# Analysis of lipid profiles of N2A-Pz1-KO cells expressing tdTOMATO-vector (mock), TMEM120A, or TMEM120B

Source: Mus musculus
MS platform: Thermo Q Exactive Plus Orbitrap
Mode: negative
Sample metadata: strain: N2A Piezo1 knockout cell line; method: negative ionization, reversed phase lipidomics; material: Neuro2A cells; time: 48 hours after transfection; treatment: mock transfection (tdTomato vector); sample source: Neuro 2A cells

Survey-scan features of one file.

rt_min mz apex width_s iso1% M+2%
8.23 369.1271 5.2e4 7 - -
8.24 321.2104 2.3e5 11 20 -
8.24 283.1913 5.7e4 53 - -
8.24 280.1553 4.5e4 19 - -
8.25 293.2121 2.7e5 16 20 -
8.25 247.1703 1.1e5 10 - -
8.27 381.2046 7.4e4 14 - -
8.27 794.9523 5.9e4 10 - -
8.27 470.2542 4.8e4 9 - -
8.27 216.0383 4.5e4 24 - -
8.29 217.0347 1.5e5 44 - -
8.29 551.0317 9.5e4 118 - -
8.30 481.2569 1.4e5 17 24 -
8.30 475.1746 1.1e5 16 - -
8.30 313.1751 8.3e4 6 - -
8.31 557.2731 9.2e4 6 - -
8.31 383.2054 4.2e4 13 - -
8.32 524.2627 5.3e4 20 45 -
8.32 324.1927 4.5e4 2 - -
8.33 359.1837 9.6e4 15 24 -
8.34 783.2971 5.1e4 13 - -
8.34 644.2920 4.5e4 16 - -
8.35 321.2198 5.6e4 15 - -
8.36 243.1964 1.3e5 22 20 -
8.37 388.1552 1.7e5 13 28 -
8.37 315.2538 1.0e5 17 33 -
8.37 313.1807 7.4e4 12 - -
8.38 569.2716 2.2e5 17 - -
8.39 444.4057 4.7e4 11 - -
8.40 590.2496 7.2e4 15 - -
8.41 360.2753 2.0e5 18 23 -
8.42 326.1874 3.3e5 6 - -
8.43 550.3144 5.3e4 13 - -
8.43 643.2886 1.1e5 16 - -
8.43 432.3692 4.9e4 9 - -
8.43 349.2400 4.4e4 19 - -
8.44 595.2884 2.9e5 21 - -
8.44 241.1445 1.4e5 13 - -
8.44 219.1390 4.3e4 16 - -
8.45 469.2569 1.8e5 11 - -
8.45 701.2930 1.7e5 14 32 -
8.45 319.2276 8.7e4 11 - -
8.45 337.1841 7.3e4 15 - -
8.46 544.2674 3.1e5 18 31 -
8.46 272.2311 9.3e4 31 - -
8.46 508.2676 4.5e4 17 - -
8.47 368.2192 9.9e4 13 - -
8.47 596.2919 9.6e4 19 22 -
8.47 230.1842 4.6e4 19 - -
8.49 429.3332 1.1e5 11 28 -
8.49 267.1601 8.6e4 19 - -
8.49 407.2202 8.4e4 17 - -
8.49 287.2226 6.5e4 17 - -
8.49 566.2500 4.2e4 7 - -
8.49 520.2677 2.8e5 19 27 7
8.49 295.1748 1.5e5 12 - -
8.49 375.1821 1.2e5 10 - -
8.49 253.1418 5.1e4 24 - -
8.50 587.3464 4.5e4 12 43 -
8.50 844.9505 4.1e4 9 - -
8.51 788.9769 7.3e4 13 - -
8.51 500.2976 4.3e4 8 - -
8.52 403.3620 8.5e4 12 - -
8.52 548.2624 6.0e4 19 - -
8.53 489.1901 1.4e5 13 25 -
8.53 339.1393 4.5e4 20 - -
8.54 499.2942 1.4e5 12 - -
8.54 448.2467 1.1e5 16 - -
8.54 543.3201 7.7e4 10 - -
8.54 378.1565 4.2e4 13 - -
8.55 690.3222 9.7e4 11 41 -
8.55 410.1618 8.6e4 13 - -
8.55 772.3265 4.4e4 6 - -
8.56 608.3175 2.9e5 10 27 -
8.56 229.1808 2.6e5 13 - -
8.56 352.1164 4.1e4 4 - -
8.56 271.1914 1.1e5 19 21 -
8.56 351.2150 4.1e4 18 - -
8.57 555.2726 8.9e4 16 - -
8.57 512.2989 8.0e4 9 25 -
8.57 571.1933 7.7e4 12 - -
8.57 452.2780 6.7e4 8 - -
8.57 507.2724 6.3e4 11 31 -
8.57 430.2123 5.0e4 7 - -
8.58 455.2681 2.3e5 13 25 -
8.58 431.2086 8.3e4 16 - -
8.58 462.2048 4.8e4 13 - -
8.59 528.3205 1.5e5 11 - -
8.59 275.1683 5.0e4 4 - -
8.60 291.1601 4.2e4 25 - -
8.61 233.1546 3.4e5 9 - -
8.61 346.2596 6.4e4 11 - -
8.61 653.1962 4.4e4 9 - -
8.62 229.1808 2.3e5 8 - -
8.63 275.1684 4.5e4 5 - -
8.64 343.1700 6.9e4 10 29 -
8.66 645.3042 1.5e5 17 37 -
8.66 267.1964 6.4e4 27 - -
8.67 662.2682 6.4e4 15 38 -
8.68 628.3466 8.3e4 17 32 -
8.69 309.2069 4.2e4 10 - -
8.70 600.3301 9.0e4 18 39 -
8.71 270.2154 1.2e5 44 - -
8.71 339.2344 1.2e5 15 25 -
8.71 377.2306 1.1e5 13 24 -
8.71 623.3104 9.8e4 12 - -
8.71 426.1895 4.9e4 12 - -
8.71 249.1495 4.2e4 11 - -
8.72 293.2121 2.6e5 20 - -
8.72 717.3408 6.5e4 2 - -
8.72 433.2358 6.2e4 11 38 -
8.72 576.3303 6.0e4 19 - -
8.72 573.2942 4.4e4 12 - -
8.73 518.2495 5.7e4 19 - -
8.73 253.2170 4.6e4 8 - -
8.74 554.2734 7.9e4 8 - -
8.75 703.3086 7.3e4 16 - -
8.75 520.3850 2.3e5 11 31 -
8.75 227.0540 2.2e5 32 - -
8.75 457.2356 1.1e5 17 36 -
8.75 279.1634 8.7e4 8 - -
8.75 592.2652 5.8e4 8 - -
8.76 538.3144 1.3e5 19 - -
8.77 285.2070 2.5e5 13 18 -
8.77 635.3369 1.4e5 21 - -
8.77 798.3415 8.5e4 11 - -
8.77 277.1442 7.7e4 3 - -
8.77 297.2345 4.5e4 9 - -
8.78 580.2653 1.9e5 18 34 -
8.78 716.3376 1.5e5 21 - -
8.78 403.1946 5.4e4 4 - -
8.78 614.3464 4.5e4 20 - -
8.79 536.2987 5.9e4 6 - -
8.79 539.3178 4.1e4 24 - -
8.80 609.3044 7.1e4 9 45 -
8.80 528.2853 6.1e4 11 - -
8.81 384.1426 2.1e5 13 18 -
8.81 338.2086 1.9e5 10 - -
8.81 524.2892 1.1e5 18 - -
8.81 547.2864 1.0e5 10 - -
8.81 608.2812 4.2e4 8 - -
8.81 516.3319 1.9e5 18 28 -
8.81 201.0254 1.8e5 45 - -
8.81 235.0223 9.2e4 25 - -
8.81 294.2153 5.3e4 19 - -
8.81 239.1288 5.0e4 37 - -
8.81 261.1494 4.3e4 15 - -
8.81 550.2780 4.1e4 23 - -
8.82 368.1477 2.1e5 16 - -
8.82 527.2815 9.3e4 18 - -
8.82 556.2655 8.6e4 20 - -
8.85 679.3088 3.0e5 13 - -
8.85 761.3129 8.3e4 11 40 -
8.85 615.2721 6.8e4 19 - -
8.85 253.2173 4.9e4 11 - -
8.85 383.2271 4.7e4 10 - -
8.85 843.3172 4.2e4 12 - -
8.86 645.3884 4.4e4 7 - -
8.87 478.2937 9.5e4 18 - -
8.87 943.5835 7.9e4 6 - -
8.87 708.2726 5.8e4 3 - -
8.87 600.2524 4.6e4 6 - -
8.87 222.1580 4.5e4 10 - -
8.88 309.1905 8.0e4 9 - -
8.88 601.3620 7.8e4 12 37 -
8.88 557.3362 1.3e5 10 36 -
8.88 680.3122 9.6e4 12 - -
8.88 252.9978 5.7e4 44 - -
8.89 277.1443 3.3e5 13 20 -
8.89 221.1546 2.5e5 12 - -
8.89 614.2687 2.2e5 19 - -
8.89 421.2028 1.7e5 13 - -
8.89 309.1454 1.1e5 15 - -
8.89 647.3197 1.0e5 17 - -
8.89 478.2570 4.6e4 10 - -
8.89 209.9902 4.4e4 19 - -
8.89 342.1987 4.3e4 9 - -
8.89 392.2571 4.3e4 9 - -
8.90 469.2837 3.4e5 14 - -
8.90 626.2685 8.8e4 21 34 -
8.90 600.3123 6.5e4 10 - -
8.90 210.9865 5.5e4 16 - -
8.90 508.2207 4.4e4 16 - -
8.90 445.2243 4.4e4 20 - -
8.91 513.3098 1.7e5 15 - -
8.91 382.2348 1.6e5 10 - -
8.91 696.2729 1.1e5 19 - -
8.91 628.3827 8.5e4 10 38 -
8.91 264.0336 5.0e4 30 - -
8.91 462.2622 4.5e4 12 - -
8.92 383.1688 4.8e4 15 - -
8.93 470.2871 9.9e4 9 - -
8.93 901.5348 6.9e4 10 41 -
8.93 778.2769 5.1e4 9 - -
8.93 742.3529 4.7e4 6 - -
8.94 591.2911 9.4e4 15 - -
8.94 396.1426 7.1e4 9 - -
8.94 514.3131 5.2e4 11 - -
8.94 234.1498 4.2e4 7 - -
8.94 265.0300 4.2e4 23 - -
8.95 604.3511 8.5e4 20 - -
8.95 307.0412 6.3e4 8 - -
8.95 594.2809 5.9e4 8 - -
8.95 412.1376 5.5e4 9 - -
8.95 471.2619 5.2e4 16 - -
8.95 661.3522 4.6e4 8 - -
8.97 557.3094 1.1e5 9 - -
8.97 684.3506 7.9e4 6 38 -
8.97 622.3337 7.1e4 7 - -
8.98 227.0539 2.4e5 14 - -
8.98 512.3353 1.1e5 9 - -
8.98 458.3485 9.4e4 8 - -
8.98 503.2056 5.1e4 13 - -
8.99 648.3231 4.7e4 10 - -
9.00 311.2226 1.7e5 12 25 -
9.00 346.1445 1.0e5 11 25 -
9.00 586.3721 6.9e4 10 - -
9.01 243.1964 1.3e5 25 - -
9.02 238.0373 8.7e4 25 - -
9.03 927.5505 4.9e4 7 - -
9.03 542.3361 4.8e4 8 - -
9.04 640.2842 1.9e5 22 - -
9.04 404.3379 7.2e4 12 27 -
9.04 233.0452 6.0e4 7 - -
9.04 585.3043 5.9e4 8 - -
9.04 202.0383 4.5e4 14 - -
9.05 227.0539 2.8e5 4 - -
9.05 482.2886 8.5e4 8 - -
9.05 257.2122 7.2e4 12 - -
9.06 585.2555 7.3e4 18 - -
9.06 770.2897 5.9e4 20 - -
9.07 572.2994 2.4e5 16 31 -
9.07 951.5519 7.8e4 8 58 -
9.07 549.3019 5.2e4 6 - -
9.07 975.5506 4.9e4 8 52 -
9.07 296.0083 4.9e4 11 - -
9.07 470.7559 4.6e4 8 - -
9.07 499.9241 4.4e4 6 - -
9.07 217.0347 3.2e5 32 - -
9.07 546.4004 1.7e5 13 35 -
9.07 283.2277 1.1e5 31 - -
9.07 303.1790 6.7e4 9 - -
9.07 747.2912 6.2e4 20 - -
9.08 326.1874 1.5e5 12 - -
9.08 266.1511 1.2e5 19 - -
9.09 200.1736 1.1e5 13 - -
9.10 417.2103 2.0e5 17 21 -
9.10 331.2044 1.0e5 7 - -
9.10 438.2624 5.6e4 9 - -
9.11 305.1946 1.3e5 11 - -
9.11 482.2540 8.5e4 9 - -
9.11 828.2919 7.4e4 18 - -
9.11 512.2775 4.6e4 20 - -
9.11 658.2669 4.4e4 17 - -
9.11 302.1826 4.1e4 7 - -
9.11 237.0378 4.1e4 23 - -
9.12 627.3495 1.4e5 17 - -
9.12 405.2470 4.3e4 13 - -
9.12 1044.6166 4.2e4 4 - -
9.13 688.2854 1.2e5 16 36 -
9.13 281.1733 6.4e4 10 - -
9.13 726.3007 4.8e4 19 - -
9.13 504.4265 4.5e4 6 - -
9.13 459.2515 6.2e4 21 - -
9.13 291.1963 4.5e4 10 - -
9.13 705.3243 4.5e4 18 - -
9.13 279.2328 4.2e4 16 - -
9.14 660.3489 1.0e5 10 - -
9.15 436.2549 1.5e5 17 15 -
9.15 304.1984 7.1e4 13 - -
9.17 583.3247 1.9e5 12 - -
9.18 625.3261 8.9e4 18 - -
9.18 544.3039 4.4e4 11 - -
9.19 548.2988 1.6e5 18 - -
9.19 489.2813 8.8e4 19 - -
9.19 281.2121 8.1e4 11 - -
9.19 1019.6134 7.0e4 9 77 -
9.19 442.2954 6.1e4 4 - -
9.20 664.2838 3.3e5 20 36 -
9.20 239.0596 1.0e5 12 - -
9.20 584.3282 7.6e4 9 - -
9.20 1105.5516 4.7e4 13 - -
9.20 500.6334 4.2e4 15 - -
9.20 641.2876 8.1e4 12 - -
9.20 659.4040 8.0e4 7 - -
9.20 331.2681 7.6e4 7 - -
9.20 1003.5730 7.2e4 6 - -
9.20 514.2935 6.0e4 19 - -
9.20 534.2365 4.5e4 19 - -
9.21 460.4003 4.8e4 9 - -
9.21 703.4315 4.4e4 8 - -
9.22 977.5674 2.4e5 18 74 28
9.22 1025.5668 1.6e5 5 51 -
9.22 607.2841 1.4e5 16 - -
9.22 611.3199 1.2e5 8 43 -
9.22 353.2158 1.1e5 17 34 -
9.22 232.0488 4.6e4 12 - -
9.22 598.2549 4.5e4 16 - -
9.23 1001.5670 3.4e5 8 51 -
9.23 330.2648 3.3e5 11 - -
9.23 995.6139 1.8e5 8 57 -
9.23 1023.5480 1.2e5 12 55 -
9.23 971.6142 1.1e5 5 40 -
9.23 300.2623 1.1e5 16 - -
9.23 999.5486 9.4e4 9 58 -
9.23 722.2881 8.8e4 21 42 -
9.23 528.2728 8.4e4 11 - -
9.23 233.0452 7.1e4 11 - -
9.24 746.2878 1.5e5 20 - -
9.24 615.3783 1.2e5 10 47 -
9.24 953.5680 9.1e4 9 60 -
9.24 538.3506 6.7e4 10 - -
9.25 571.3516 1.9e5 12 34 -
9.25 261.0242 6.9e4 17 - -
9.25 561.2556 6.2e4 8 - -
9.25 315.2538 6.2e4 8 - -
9.25 644.2967 5.7e4 19 - -
9.25 204.9423 5.6e4 24 - -
9.25 470.2541 5.1e4 19 - -
9.25 377.2464 4.6e4 7 - -
9.25 804.2922 4.5e4 9 - -
9.25 484.3642 4.3e4 14 - -
9.26 503.2860 1.4e5 18 - -
9.26 568.2659 6.5e4 6 - -
9.26 534.2618 5.6e4 5 - -
9.26 608.3561 4.9e4 6 - -
9.26 1047.5478 4.9e4 7 - -
9.26 343.2658 4.4e4 16 - -
9.26 527.3251 3.1e5 11 25 -
9.26 535.3036 5.1e4 12 - -
9.26 650.2682 4.2e4 20 - -
9.27 267.1601 1.0e5 10 - -
9.27 285.2070 6.8e4 4 - -
9.27 560.2875 5.6e4 9 - -
9.27 1049.5633 4.4e4 4 - -
9.28 713.3526 1.2e5 11 41 -
9.29 235.0223 8.5e4 11 - -
9.29 1027.5811 6.5e4 6 74 -
9.30 291.0073 8.2e4 7 - -
9.30 504.2722 5.4e4 8 - -
9.30 397.2428 5.1e4 8 - -
9.30 274.1447 4.8e4 13 - -
9.30 232.0487 4.2e4 5 - -
9.31 220.0267 1.9e5 35 - -
9.31 484.3029 1.4e5 9 - -
9.31 251.1652 8.8e4 6 - -
9.31 237.0409 4.6e4 19 - -
9.32 205.1597 2.5e5 12 19 -
9.32 609.3005 1.1e5 8 - -
9.32 622.3725 7.9e4 8 - -
9.32 233.0296 5.5e4 10 - -
9.32 457.3644 5.4e4 9 - -
9.32 471.2621 5.2e4 15 - -
9.32 772.3054 4.6e4 10 - -
9.32 488.2778 3.4e5 18 - -
9.32 690.3014 9.1e4 8 48 -
9.32 551.0317 4.2e4 7 - -
9.33 260.0452 9.2e4 31 - -
9.33 388.3066 5.1e4 13 - -
9.33 276.1604 4.1e4 12 - -
9.34 201.0255 1.5e5 79 - -
9.34 297.0046 5.3e4 40 - -
9.35 305.0485 6.6e4 13 - -
9.35 396.2599 4.5e4 16 - -
9.36 223.1702 1.3e5 3 - -
9.37 339.2901 9.0e4 15 - -
9.37 311.2015 6.0e4 9 - -
9.37 416.0217 4.9e4 7 - -
9.37 612.3049 4.2e4 10 - -
9.38 697.3578 9.5e4 12 60 -
9.38 1077.6172 4.6e4 5 - -
9.39 226.0576 1.9e5 32 - -
9.39 395.2564 1.7e5 15 - -
9.39 729.3837 9.6e4 13 56 -
9.39 718.3530 2.6e5 10 35 -
9.39 327.1559 4.8e4 10 - -
9.40 480.3091 2.1e5 10 34 -
9.40 1049.6803 2.0e5 5 - -
9.40 557.3204 1.0e5 10 29 -
9.40 211.1703 8.8e4 26 - -
9.40 622.3341 7.2e4 9 - -
9.40 669.2777 4.5e4 8 - -
9.41 616.3617 1.9e5 5 26 -
9.41 214.1893 1.6e5 12 - -
9.41 602.3281 9.9e4 9 - -
9.41 412.3429 8.0e4 9 33 -
9.41 428.1608 6.4e4 4 - -
9.42 826.3723 9.3e4 11 - -
9.42 800.3571 9.0e4 8 - -
9.42 1094.6559 6.9e4 7 - -
9.42 666.3981 5.2e4 10 - -
9.42 411.0845 4.6e4 18 - -
9.42 203.0346 4.4e4 9 - -
9.43 681.3245 2.4e5 11 35 -
9.43 997.6293 1.9e5 6 53 -
9.43 1021.6286 1.8e5 9 72 -
9.43 1050.6834 8.7e4 7 52 -
9.43 664.3704 8.2e4 8 - -
9.43 482.2541 7.5e4 4 - -
9.43 1120.6712 6.9e4 6 70 -
